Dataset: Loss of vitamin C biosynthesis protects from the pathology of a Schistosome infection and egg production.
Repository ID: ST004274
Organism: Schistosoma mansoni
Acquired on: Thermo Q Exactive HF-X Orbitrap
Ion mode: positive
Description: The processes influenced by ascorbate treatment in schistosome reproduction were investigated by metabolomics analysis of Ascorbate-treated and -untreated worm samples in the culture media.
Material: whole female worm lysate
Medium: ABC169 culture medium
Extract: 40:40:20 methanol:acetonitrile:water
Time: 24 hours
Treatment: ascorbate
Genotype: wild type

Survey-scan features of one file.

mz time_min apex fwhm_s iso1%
159.076 9.35 6.4e4 17 -
804.776 9.35 5.8e4 7 -
250.093 9.35 5.2e4 9 -
851.262 9.37 4.2e5 20 39
237.015 9.37 2.5e5 17 -
867.236 9.37 1.6e5 14 53
330.072 9.37 1.0e5 7 -
649.216 9.37 6.3e4 7 -
216.122 9.37 6.2e4 9 -
427.094 9.39 6.1e5 16 16
449.075 9.39 1.1e5 14 -
465.049 9.39 7.1e4 9 -
298.096 9.39 4.7e4 10 -
212.100 9.41 2.5e5 32 -
158.922 9.41 1.5e5 32 -
829.281 9.41 1.4e5 16 -
499.223 9.41 8.2e4 15 -
180.086 9.41 6.4e4 15 -
183.061 9.41 5.5e4 6 -
236.072 9.41 4.2e4 13 -
234.076 9.43 1.4e6 37 -
370.072 9.43 3.5e5 18 -
399.143 9.43 2.5e5 21 -
142.948 9.43 2.0e5 41 -
419.187 9.43 1.1e5 18 -
303.046 9.43 8.1e4 18 -
476.197 9.43 7.7e4 17 -
194.081 9.43 7.7e4 53 -
107.060 9.43 6.3e4 10 -
72.081 9.43 5.7e4 7 -
148.039 9.43 5.5e4 14 -
391.181 9.43 5.0e4 10 -
157.080 9.44 9.3e5 62 -
1008.359 9.44 1.7e5 20 46
118.089 9.44 1.2e5 9 -
405.198 9.44 1.1e5 55 -
602.238 9.44 1.1e5 8 -
445.166 9.44 1.1e5 24 -
125.107 9.44 1.0e5 31 -
213.123 9.44 9.9e4 7 -
